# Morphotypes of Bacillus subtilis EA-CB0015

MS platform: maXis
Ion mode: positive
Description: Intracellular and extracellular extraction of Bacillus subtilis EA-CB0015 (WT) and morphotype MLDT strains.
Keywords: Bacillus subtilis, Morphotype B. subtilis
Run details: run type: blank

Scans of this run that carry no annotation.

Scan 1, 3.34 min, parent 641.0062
	'152.069': 75
	'157.093': 56
	'169.090': 56
	'196.152': 73
	'248.959': 70
	'323.095': 61
	'336.839': 57
	'338.001': 67
	'369.061': 60
	'380.130': 87
	'383.142': 64
	'385.151': 62
	'446.147': 78
	'455.988': 129
	'540.020': 81
	'582.011': 108
	'590.861': 58
	'602.023': 999
	'603.027': 253
	'623.040': 73
	'630.978': 57
	'641.003': 142

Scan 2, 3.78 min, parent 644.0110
	'164.016': 63
	'211.155': 65
	'243.937': 74
	'245.947': 66
	'287.955': 94
	'289.941': 69
	'393.971': 94
	'431.171': 70
	'455.990': 132
	'500.000': 84
	'518.003': 103
	'539.973': 70
	'540.004': 63
	'562.011': 93
	'573.971': 62
	'582.022': 100
	'602.025': 999
	'602.499': 65
	'603.032': 128
	'637.967': 67
	'639.985': 71
	'644.006': 424

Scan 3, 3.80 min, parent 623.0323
	'269.937': 54
	'287.948': 42
	'289.944': 67
	'290.926': 46
	'291.938': 46
	'331.954': 133
	'351.960': 97
	'353.955': 47
	'373.965': 46
	'393.972': 238
	'395.965': 45
	'413.977': 157
	'415.972': 152
	'455.987': 200
	'457.983': 63
	'475.993': 225
	'477.988': 410
	'478.988': 51
	'540.005': 999
	'541.009': 99
	'558.017': 329
	'623.032': 944

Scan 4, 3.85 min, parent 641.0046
	'136.070': 54
	'158.099': 53
	'199.051': 65
	'228.969': 51
	'283.170': 47
	'312.990': 47
	'343.858': 48
	'360.193': 47
	'472.019': 60
	'477.928': 49
	'581.998': 136
	'601.923': 52
	'602.024': 999
	'603.046': 121
	'604.037': 76
	'617.144': 52
	'621.015': 71
	'622.025': 57
	'631.498': 53
	'641.000': 154

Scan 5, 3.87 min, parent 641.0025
	'210.110': 50
	'218.132': 61
	'267.093': 60
	'290.144': 57
	'345.991': 55
	'351.960': 56
	'352.180': 67
	'435.956': 53
	'455.986': 142
	'518.004': 71
	'540.010': 85
	'542.878': 58
	'562.015': 65
	'602.022': 999
	'603.019': 132
	'604.029': 50
	'622.048': 95
	'640.999': 102

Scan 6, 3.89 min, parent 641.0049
	'254.084': 52
	'274.935': 43
	'278.176': 48
	'291.969': 55
	'310.989': 56
	'371.968': 45
	'404.884': 45
	'410.941': 47
	'412.489': 47
	'426.879': 44
	'433.987': 49
	'456.005': 49
	'517.996': 45
	'521.977': 102
	'540.004': 121
	'562.019': 51
	'582.018': 56
	'600.002': 50
	'602.025': 999
	'603.020': 113
	'617.972': 43
	'637.975': 52

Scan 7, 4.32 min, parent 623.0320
	'269.937': 44
	'289.944': 62
	'290.928': 46
	'329.957': 44
	'331.953': 115
	'351.959': 94
	'353.955': 56
	'373.963': 43
	'393.970': 245
	'395.965': 47
	'413.976': 155
	'415.972': 127
	'455.987': 188
	'457.982': 63
	'475.992': 237
	'477.989': 389
	'478.986': 50
	'540.006': 999
	'541.007': 122
	'558.016': 336
	'559.020': 53
	'623.031': 872

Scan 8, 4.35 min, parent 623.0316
	'269.936': 44
	'289.943': 71
	'290.926': 50
	'329.958': 50
	'331.953': 106
	'351.959': 98
	'353.954': 49
	'373.964': 44
	'393.970': 253
	'395.967': 55
	'413.977': 141
	'415.971': 139
	'455.987': 211
	'457.983': 56
	'475.994': 254
	'477.989': 393
	'478.988': 51
	'540.006': 999
	'541.009': 131
	'558.017': 349
	'559.019': 44
	'623.031': 879

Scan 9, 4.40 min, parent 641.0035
	'201.117': 62
	'249.106': 67
	'290.007': 79
	'421.064': 74
	'441.663': 79
	'464.911': 66
	'510.151': 72
	'518.003': 111
	'521.983': 66
	'526.755': 63
	'526.975': 75
	'541.988': 63
	'558.008': 66
	'558.235': 75
	'582.024': 111
	'601.951': 104
	'602.032': 999
	'603.045': 174
	'616.973': 62
	'641.005': 218

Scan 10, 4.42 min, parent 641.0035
	'199.137': 80
	'289.938': 80
	'312.039': 112
	'339.158': 80
	'342.945': 74
	'382.004': 91
	'414.916': 109
	'474.999': 77
	'475.990': 92
	'507.134': 74
	'582.021': 89
	'593.041': 81
	'602.024': 999
	'603.016': 190
	'622.023': 135

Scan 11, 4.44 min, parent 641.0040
	'136.076': 69
	'172.042': 65
	'236.094': 70
	'247.943': 65
	'308.020': 80
	'308.977': 74
	'328.932': 81
	'352.953': 72
	'370.940': 66
	'393.962': 74
	'414.805': 88
	'473.020': 77
	'478.956': 68
	'493.212': 74
	'537.896': 77
	'539.001': 71
	'540.003': 85
	'579.922': 66
	'582.015': 71
	'602.023': 999
	'603.025': 234
	'625.997': 68

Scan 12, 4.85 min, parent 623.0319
	'287.948': 54
	'289.942': 71
	'290.926': 52
	'331.953': 138
	'333.949': 45
	'351.960': 90
	'353.955': 62
	'373.962': 48
	'393.969': 249
	'395.968': 52
	'413.975': 142
	'415.973': 137
	'455.988': 204
	'457.983': 73
	'475.993': 242
	'477.990': 386
	'478.986': 49
	'540.006': 999
	'541.009': 137
	'558.017': 325
	'559.016': 44
	'623.031': 867

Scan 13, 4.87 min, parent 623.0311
	'287.947': 40
	'289.942': 69
	'331.953': 110
	'351.959': 89
	'353.956': 42
	'373.962': 42
	'393.971': 262
	'413.976': 158
	'415.971': 155
	'455.986': 174
	'457.982': 60
	'475.994': 208
	'477.988': 358
	'478.984': 52
	'540.006': 999
	'541.008': 128
	'558.017': 338
	'623.031': 801

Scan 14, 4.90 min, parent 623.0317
	'269.938': 42
	'289.944': 58
	'290.926': 52
	'311.947': 42
	'329.958': 58
	'331.953': 114
	'351.958': 79
	'353.956': 54
	'373.965': 44
	'393.969': 257
	'395.967': 58
	'413.976': 152
	'415.971': 136
	'455.987': 220
	'457.983': 62
	'475.993': 220
	'477.989': 422
	'478.988': 62
	'540.006': 999
	'541.008': 124
	'558.016': 356
	'623.031': 996

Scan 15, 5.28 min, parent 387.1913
	'175.018': 999
	'176.020': 57
	'193.032': 57
	'227.047': 105
	'231.079': 130
	'232.082': 40
	'275.071': 74
	'331.125': 440
	'333.112': 42

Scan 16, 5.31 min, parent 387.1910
	'99.058': 41
	'175.015': 999
	'176.020': 70
	'193.021': 53
	'231.078': 231
	'275.065': 58
	'331.127': 309
	'332.131': 46

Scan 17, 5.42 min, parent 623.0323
	'269.936': 46
	'289.944': 80
	'291.940': 42
	'329.957': 44
	'331.954': 105
	'351.959': 104
	'352.941': 41
	'373.964': 45
	'393.971': 251
	'395.964': 48
	'413.974': 135
	'415.971': 151
	'455.989': 187
	'457.982': 64
	'475.993': 227
	'477.989': 392
	'540.006': 999
	'541.009': 133
	'558.017': 346
	'559.020': 43
	'623.032': 916

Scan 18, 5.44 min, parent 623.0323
	'269.936': 50
	'287.947': 64
	'289.942': 76
	'291.938': 50
	'329.958': 49
	'331.953': 125
	'351.959': 85
	'353.954': 51
	'373.965': 46
	'393.971': 245
	'413.975': 128
	'415.972': 149
	'455.987': 242
	'457.983': 65
	'475.993': 256
	'477.989': 382
	'478.990': 51
	'540.006': 999
	'541.007': 110
	'558.017': 339
	'559.019': 48
	'623.032': 850

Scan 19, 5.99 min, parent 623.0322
	'289.942': 78
	'291.939': 44
	'329.957': 42
	'331.953': 125
	'351.958': 92
	'353.954': 54
	'373.965': 44
	'393.970': 218
	'395.966': 49
	'413.975': 145
	'415.972': 147
	'455.987': 207
	'457.980': 52
	'475.994': 221
	'477.989': 391
	'478.988': 53
	'540.005': 999
	'541.008': 120
	'558.017': 326
	'559.020': 47
	'623.032': 957

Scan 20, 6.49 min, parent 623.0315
	'269.937': 48
	'289.943': 79
	'290.926': 48
	'291.937': 49
	'309.951': 43
	'329.959': 49
	'331.953': 124
	'351.960': 101
	'353.954': 61
	'373.964': 47
	'393.970': 247
	'413.976': 154
	'415.975': 140
	'455.987': 205
	'457.987': 60
	'475.995': 226
	'477.989': 388
	'540.005': 999
	'541.009': 106
	'558.016': 338
	'623.032': 831

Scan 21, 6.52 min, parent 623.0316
	'269.936': 43
	'287.949': 46
	'289.942': 70
	'290.930': 52
	'331.953': 117
	'333.949': 45
	'351.962': 74
	'353.955': 48
	'373.964': 50
	'393.971': 240
	'395.967': 55
	'413.976': 160
	'415.971': 141
	'455.986': 216
	'457.982': 67
	'475.994': 242
	'477.989': 399
	'478.986': 48
	'540.006': 999
	'541.010': 108
	'558.017': 334
	'623.033': 870

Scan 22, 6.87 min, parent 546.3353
	'263.045': 87
	'319.107': 340
	'320.113': 55
	'375.171': 999
	'376.177': 278
	'431.229': 229
	'432.235': 43
	'487.291': 98
	'509.277': 71

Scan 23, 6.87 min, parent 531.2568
	'136.068': 167
	'155.065': 56
	'164.911': 58
	'179.975': 79
	'183.040': 69
	'263.043': 100
	'264.051': 87
	'283.121': 52
	'283.156': 52
	'290.083': 55
	'308.951': 61
	'319.110': 203
	'348.855': 52
	'375.164': 186
	'376.186': 80
	'409.950': 61
	'428.047': 51
	'431.230': 140
	'515.223': 61
	'531.260': 999

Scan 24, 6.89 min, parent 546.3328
	'263.045': 80
	'319.110': 367
	'320.108': 115
	'375.171': 999
	'376.174': 171
	'431.232': 228
	'432.238': 91
	'509.280': 67

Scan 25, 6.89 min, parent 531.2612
	'98.989': 47
	'132.102': 57
	'136.050': 40
	'141.068': 40
	'159.057': 40
	'199.132': 45
	'228.944': 47
	'263.047': 57
	'264.058': 50
	'289.068': 40
	'295.971': 46
	'296.118': 50
	'305.102': 45
	'319.087': 47
	'334.948': 41
	'375.116': 41
	'375.173': 180
	'376.184': 58
	'431.219': 70
	'531.262': 999

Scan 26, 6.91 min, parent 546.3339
	'263.043': 73
	'319.108': 388
	'320.102': 80
	'375.172': 999
	'376.175': 123
	'393.176': 43
	'431.170': 44
	'431.235': 159
	'432.231': 55
	'488.294': 61

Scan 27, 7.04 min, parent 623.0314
	'125.992': 46
	'269.935': 46
	'287.949': 60
	'289.942': 75
	'291.938': 48
	'329.959': 53
	'331.954': 107
	'351.958': 103
	'353.956': 51
	'393.969': 251
	'395.966': 47
	'413.975': 137
	'415.973': 156
	'455.987': 213
	'457.980': 66
	'475.994': 210
	'477.988': 364
	'478.983': 62
	'540.006': 999
	'541.007': 149
	'558.017': 370
	'623.032': 946

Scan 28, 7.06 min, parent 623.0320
	'269.937': 54
	'287.947': 50
	'289.945': 81
	'290.926': 55
	'291.938': 46
	'329.958': 45
	'331.954': 134
	'351.959': 98
	'353.955': 67
	'393.969': 248
	'395.969': 44
	'413.975': 180
	'415.970': 154
	'455.987': 201
	'457.981': 61
	'475.993': 236
	'477.988': 424
	'478.986': 48
	'540.006': 999
	'541.009': 131
	'558.016': 362
	'623.033': 829

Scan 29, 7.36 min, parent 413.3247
	'163.013': 77
	'203.182': 69
	'203.983': 78
	'304.112': 54
	'397.766': 56
	'413.325': 999

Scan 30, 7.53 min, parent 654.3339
	'147.119': 43
	'337.023': 145
	'393.085': 275
	'525.183': 243
	'526.181': 91
	'581.241': 999
	'582.246': 286
	'583.249': 75
	'637.305': 520
	'638.313': 142
